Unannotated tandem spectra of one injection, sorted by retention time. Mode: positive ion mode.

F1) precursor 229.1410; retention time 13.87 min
129.971 / 90, 145.955 / 78, 147.954 / 81, 148.084 / 73, 163.973 / 62, 166.042 / 67, 187.085 / 76, 189.111 / 78, 204.985 / 64, 229.141 / 1000

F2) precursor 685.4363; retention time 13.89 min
107.995 / 30, 151.147 / 35, 195.804 / 31, 614.463 / 31, 664.593 / 36, 682.506 / 57, 682.655 / 57, 683.490 / 33, 683.552 / 123, 685.437 / 1000

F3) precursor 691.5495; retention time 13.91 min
99.076 / 23, 221.204 / 25, 278.941 / 34, 353.263 / 34, 449.267 / 25, 476.323 / 26, 634.434 / 26, 688.558 / 29, 689.578 / 116, 691.552 / 1000

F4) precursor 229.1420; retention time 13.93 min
90.977 / 80, 145.956 / 97, 165.962 / 50, 181.004 / 56, 186.982 / 77, 190.127 / 77, 201.007 / 68, 204.991 / 86, 205.991 / 68, 229.142 / 1000

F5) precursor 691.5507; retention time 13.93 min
145.094 / 34, 265.261 / 32, 375.290 / 45, 634.449 / 58, 670.953 / 29, 688.447 / 32, 688.544 / 33, 689.460 / 33, 689.571 / 84, 691.549 / 1000

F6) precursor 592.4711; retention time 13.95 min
202.123 / 89, 217.142 / 49, 266.122 / 47, 352.255 / 111, 548.401 / 49, 576.439 / 401, 577.442 / 190, 589.563 / 68, 590.477 / 201, 592.473 / 1000

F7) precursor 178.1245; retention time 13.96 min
80.946 / 66, 118.968 / 97, 119.048 / 222, 178.124 / 1000

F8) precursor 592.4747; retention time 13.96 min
202.123 / 138, 308.137 / 54, 352.258 / 77, 548.408 / 88, 573.527 / 150, 576.443 / 542, 577.445 / 241, 578.449 / 81, 590.469 / 177, 592.472 / 1000

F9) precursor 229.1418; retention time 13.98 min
90.973 / 54, 119.971 / 120, 149.071 / 58, 159.966 / 54, 161.019 / 62, 162.998 / 51, 164.971 / 99, 182.896 / 51, 187.110 / 56, 229.141 / 1000

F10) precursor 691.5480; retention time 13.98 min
179.144 / 31, 313.199 / 43, 336.733 / 31, 353.263 / 33, 443.807 / 33, 602.703 / 32, 613.393 / 33, 688.446 / 54, 689.572 / 165, 691.550 / 1000

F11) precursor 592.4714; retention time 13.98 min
202.126 / 143, 216.138 / 116, 544.805 / 68, 573.523 / 88, 576.445 / 597, 577.435 / 110, 589.398 / 113, 589.943 / 75, 590.477 / 198, 592.474 / 1000

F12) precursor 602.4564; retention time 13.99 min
276.135 / 30, 293.136 / 32, 321.135 / 102, 322.146 / 107, 432.255 / 30, 460.292 / 29, 516.350 / 30, 599.541 / 141, 600.535 / 48, 602.458 / 1000

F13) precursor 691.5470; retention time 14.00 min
118.082 / 41, 228.814 / 47, 306.207 / 34, 353.269 / 38, 635.451 / 52, 688.448 / 71, 688.579 / 50, 689.444 / 56, 689.580 / 106, 691.547 / 1000

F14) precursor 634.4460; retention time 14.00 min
146.032 / 36, 262.197 / 39, 264.257 / 41, 268.301 / 156, 296.329 / 39, 307.264 / 83, 376.291 / 90, 631.444 / 39, 631.494 / 54, 634.445 / 1000

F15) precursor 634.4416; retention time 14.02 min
161.131 / 41, 411.344 / 42, 550.459 / 71, 567.478 / 42, 617.470 / 55, 631.483 / 66, 631.570 / 85, 632.408 / 56, 632.435 / 62, 634.442 / 1000

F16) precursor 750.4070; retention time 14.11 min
184.076 / 52, 271.073 / 46, 634.443 / 49, 693.349 / 156, 695.353 / 63, 696.383 / 46, 709.377 / 1000, 710.379 / 492, 711.384 / 417, 712.379 / 151

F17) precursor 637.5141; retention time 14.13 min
264.269 / 68, 268.301 / 114, 330.241 / 174, 634.442 / 1000, 634.513 / 55, 635.375 / 76, 635.448 / 331, 635.500 / 250, 635.570 / 128, 637.518 / 822

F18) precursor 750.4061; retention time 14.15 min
132.102 / 45, 505.189 / 50, 693.350 / 117, 694.352 / 61, 709.381 / 1000, 710.378 / 428, 711.382 / 516, 712.382 / 117, 713.390 / 60, 747.509 / 47

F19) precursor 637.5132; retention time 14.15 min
123.118 / 66, 330.252 / 195, 331.258 / 92, 486.016 / 75, 618.613 / 66, 634.445 / 1000, 634.586 / 75, 635.455 / 500, 635.615 / 62, 637.520 / 996

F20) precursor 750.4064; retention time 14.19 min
237.103 / 83, 679.570 / 94, 693.348 / 182, 694.528 / 89, 709.314 / 106, 709.384 / 1000, 710.387 / 570, 711.381 / 462, 712.382 / 196, 713.369 / 88

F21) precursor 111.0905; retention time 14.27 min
88.997 / 179, 97.010 / 417, 111.090 / 1000

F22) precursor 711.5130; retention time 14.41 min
545.354 / 57, 643.528 / 1000, 644.538 / 227, 645.545 / 274, 646.555 / 182, 667.835 / 62, 708.504 / 84, 709.517 / 95, 709.742 / 278, 709.968 / 80

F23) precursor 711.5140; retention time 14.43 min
244.178 / 86, 643.528 / 1000, 644.533 / 714, 645.546 / 660, 646.544 / 209, 709.531 / 127, 709.592 / 114, 709.743 / 239, 709.994 / 125, 711.506 / 292

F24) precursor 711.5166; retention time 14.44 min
575.493 / 156, 643.386 / 136, 643.527 / 1000, 644.533 / 550, 645.537 / 238, 646.548 / 450, 708.452 / 139, 708.507 / 179, 709.745 / 537, 709.995 / 510

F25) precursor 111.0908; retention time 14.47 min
97.011 / 195, 109.015 / 114, 111.091 / 1000

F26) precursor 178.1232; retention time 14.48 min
153.941 / 63, 162.101 / 159, 162.122 / 60, 178.126 / 1000

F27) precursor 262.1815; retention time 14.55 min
119.086 / 60, 123.068 / 89, 127.088 / 82, 128.060 / 65, 189.092 / 91, 205.044 / 67, 208.986 / 108, 229.143 / 110, 237.995 / 72, 262.184 / 1000

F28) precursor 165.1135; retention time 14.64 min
77.004 / 75, 77.027 / 61, 95.063 / 61, 121.073 / 70, 124.083 / 86, 125.081 / 72, 131.052 / 88, 148.084 / 233, 149.092 / 104, 165.111 / 1000

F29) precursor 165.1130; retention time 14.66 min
83.051 / 72, 118.965 / 79, 123.087 / 76, 124.074 / 65, 125.085 / 138, 145.955 / 76, 165.114 / 1000

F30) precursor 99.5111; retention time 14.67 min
74.934 / 28, 82.063 / 41, 87.003 / 179, 88.002 / 661, 89.948 / 49, 92.947 / 39, 96.008 / 157, 97.008 / 1000, 98.007 / 166

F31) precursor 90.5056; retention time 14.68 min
74.929 / 41, 77.999 / 101, 78.996 / 166, 86.978 / 65, 87.003 / 1000, 88.003 / 750, 88.989 / 58

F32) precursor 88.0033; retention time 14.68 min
77.996 / 1000, 78.996 / 422, 82.994 / 325, 88.001 / 675

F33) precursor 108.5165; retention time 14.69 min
77.997 / 324, 86.004 / 56, 86.977 / 53, 87.003 / 1000, 89.005 / 50, 96.008 / 386, 97.011 / 172, 98.013 / 763, 99.948 / 124, 107.016 / 88

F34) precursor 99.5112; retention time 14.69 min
77.994 / 47, 78.998 / 152, 79.993 / 52, 87.003 / 380, 88.002 / 342, 89.001 / 169, 91.005 / 71, 96.008 / 325, 97.008 / 1000, 98.004 / 173

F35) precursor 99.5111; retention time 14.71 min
77.996 / 185, 78.997 / 123, 87.003 / 787, 88.003 / 522, 89.000 / 152, 90.942 / 42, 92.005 / 45, 96.007 / 312, 97.009 / 1000, 98.007 / 122

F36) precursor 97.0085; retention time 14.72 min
82.994 / 137, 87.003 / 1000, 97.005 / 326

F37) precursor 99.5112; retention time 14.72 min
77.998 / 127, 78.997 / 173, 79.999 / 72, 87.002 / 942, 88.003 / 483, 90.943 / 99, 92.999 / 97, 96.007 / 356, 97.009 / 1000, 98.004 / 312

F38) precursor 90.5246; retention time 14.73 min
77.998 / 83, 78.997 / 25, 79.016 / 92, 84.915 / 21, 87.002 / 1000, 87.024 / 28, 88.002 / 275, 88.022 / 172, 89.011 / 25

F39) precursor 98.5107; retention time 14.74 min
77.998 / 318, 78.999 / 380, 86.003 / 480, 87.002 / 581, 88.003 / 452, 92.037 / 190, 95.008 / 196, 96.008 / 514, 96.968 / 196, 97.009 / 1000

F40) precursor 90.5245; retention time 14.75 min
77.995 / 106, 78.996 / 32, 79.016 / 177, 82.992 / 35, 87.002 / 1000, 87.119 / 31, 88.002 / 201, 88.021 / 223

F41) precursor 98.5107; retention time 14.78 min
77.996 / 172, 87.004 / 1000, 88.002 / 467, 88.971 / 164, 89.002 / 95, 89.952 / 113, 90.943 / 99, 96.008 / 456, 97.009 / 113

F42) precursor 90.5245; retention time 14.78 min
77.997 / 181, 79.014 / 23, 80.009 / 24, 87.003 / 1000, 87.024 / 27, 88.001 / 187, 88.022 / 161, 88.995 / 29

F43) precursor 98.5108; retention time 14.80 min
76.998 / 102, 77.997 / 159, 82.998 / 163, 86.003 / 78, 87.002 / 1000, 87.021 / 146, 88.004 / 312, 90.005 / 129, 96.008 / 454, 97.008 / 264

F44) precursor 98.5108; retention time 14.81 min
77.998 / 130, 86.025 / 69, 87.003 / 1000, 87.070 / 65, 88.002 / 206, 90.948 / 116, 96.008 / 761, 97.008 / 162

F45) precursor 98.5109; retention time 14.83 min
77.996 / 478, 87.002 / 1000, 88.022 / 143, 90.009 / 69, 90.948 / 197, 90.987 / 62, 94.014 / 30, 95.988 / 74, 96.009 / 384

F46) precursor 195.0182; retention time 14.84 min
120.985 / 140, 131.000 / 191, 148.987 / 129, 151.121 / 125, 155.973 / 739, 169.005 / 125, 171.993 / 217, 173.984 / 1000, 183.856 / 173, 193.133 / 239

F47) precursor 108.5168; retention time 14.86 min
77.997 / 201, 82.994 / 43, 86.005 / 107, 87.003 / 1000, 90.946 / 26, 95.008 / 37, 96.008 / 482, 99.010 / 28, 99.946 / 93, 105.014 / 54

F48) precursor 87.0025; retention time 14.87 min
75.005 / 169, 77.998 / 109, 84.013 / 1000, 87.002 / 295

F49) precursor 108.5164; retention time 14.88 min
77.997 / 161, 86.004 / 50, 87.002 / 1000, 90.946 / 34, 95.011 / 59, 96.008 / 479, 97.010 / 21, 98.015 / 24, 99.946 / 72, 105.012 / 111

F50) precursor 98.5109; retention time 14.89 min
76.997 / 31, 77.997 / 116, 78.993 / 29, 86.005 / 86, 87.003 / 957, 88.002 / 80, 90.946 / 63, 95.011 / 53, 96.008 / 1000, 97.007 / 46

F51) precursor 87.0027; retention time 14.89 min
77.000 / 306, 80.010 / 270, 84.013 / 1000, 87.002 / 487

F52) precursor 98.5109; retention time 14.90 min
77.997 / 119, 86.006 / 100, 87.002 / 1000, 87.054 / 26, 90.988 / 23, 96.008 / 491, 97.005 / 21

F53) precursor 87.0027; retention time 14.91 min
75.008 / 486, 77.001 / 259, 84.013 / 1000, 85.003 / 173, 87.001 / 319

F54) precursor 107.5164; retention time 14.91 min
77.002 / 116, 84.013 / 277, 86.004 / 521, 87.003 / 119, 93.019 / 1000, 94.019 / 106, 97.989 / 87, 98.012 / 125, 102.023 / 113, 105.029 / 93

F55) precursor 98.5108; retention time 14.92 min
82.996 / 69, 86.005 / 147, 87.003 / 1000, 88.005 / 63, 88.999 / 30, 90.946 / 92, 91.947 / 32, 93.000 / 32, 95.012 / 56, 96.008 / 650

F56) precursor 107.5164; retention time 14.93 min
75.004 / 89, 81.998 / 160, 84.012 / 149, 86.005 / 733, 87.002 / 95, 93.020 / 1000, 95.012 / 155, 97.950 / 186, 100.987 / 83, 104.023 / 126

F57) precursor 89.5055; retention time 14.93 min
77.001 / 42, 77.997 / 105, 86.005 / 157, 87.003 / 1000

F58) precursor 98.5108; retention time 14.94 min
77.997 / 77, 86.004 / 33, 87.003 / 1000, 88.004 / 34, 89.011 / 22, 90.946 / 27, 96.008 / 650, 96.050 / 20, 97.009 / 31

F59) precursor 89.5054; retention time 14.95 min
77.998 / 183, 86.005 / 108, 87.003 / 1000

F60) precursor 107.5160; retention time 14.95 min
77.000 / 106, 84.013 / 123, 86.004 / 392, 93.019 / 1000, 95.010 / 76, 96.001 / 90, 97.949 / 70, 98.038 / 123, 102.022 / 86, 105.032 / 272

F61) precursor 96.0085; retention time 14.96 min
77.998 / 131, 83.930 / 25, 86.004 / 122, 87.003 / 1000, 90.949 / 97, 92.879 / 24, 92.998 / 27, 94.010 / 21, 94.067 / 28, 96.007 / 420

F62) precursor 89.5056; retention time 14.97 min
77.997 / 129, 86.005 / 142, 87.002 / 1000, 88.002 / 30

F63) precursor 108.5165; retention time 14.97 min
77.997 / 116, 86.006 / 105, 87.003 / 1000, 88.003 / 43, 90.947 / 86, 96.008 / 482, 97.952 / 33, 99.013 / 34, 99.947 / 266, 100.943 / 53

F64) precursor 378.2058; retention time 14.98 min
165.972 / 102, 226.156 / 84, 334.159 / 212, 335.164 / 679, 336.178 / 130, 337.178 / 325, 353.177 / 92, 355.196 / 1000, 356.199 / 220, 359.113 / 86

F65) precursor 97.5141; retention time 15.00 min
74.937 / 24, 77.002 / 34, 77.997 / 224, 81.936 / 31, 86.004 / 87, 87.003 / 1000, 88.951 / 51, 90.948 / 167, 96.008 / 347

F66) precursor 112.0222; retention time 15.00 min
77.997 / 158, 87.002 / 1000, 88.003 / 107, 90.945 / 182, 96.008 / 314, 97.010 / 92, 99.012 / 114, 99.946 / 164, 100.942 / 76, 106.015 / 55

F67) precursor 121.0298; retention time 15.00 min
80.047 / 74, 89.012 / 98, 89.961 / 158, 90.945 / 338, 97.931 / 100, 99.946 / 1000, 102.009 / 119, 109.943 / 106, 113.964 / 515, 118.969 / 108

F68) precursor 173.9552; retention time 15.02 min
90.945 / 773, 116.921 / 257, 130.995 / 227, 131.928 / 190, 132.961 / 257, 149.939 / 266, 149.959 / 1000, 150.967 / 311, 167.013 / 211, 167.962 / 317

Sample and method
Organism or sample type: Mus musculus
Mass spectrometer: maXis
Extract: ethanol-water (9:1)
Health: NASH, adenomas, no IgA
Method: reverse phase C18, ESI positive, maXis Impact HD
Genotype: Iga knockout
Antibiotics: none
Time: 11 months
Material: feces
Strain: C57Bl/6
Treatment: normal chow diet
Study: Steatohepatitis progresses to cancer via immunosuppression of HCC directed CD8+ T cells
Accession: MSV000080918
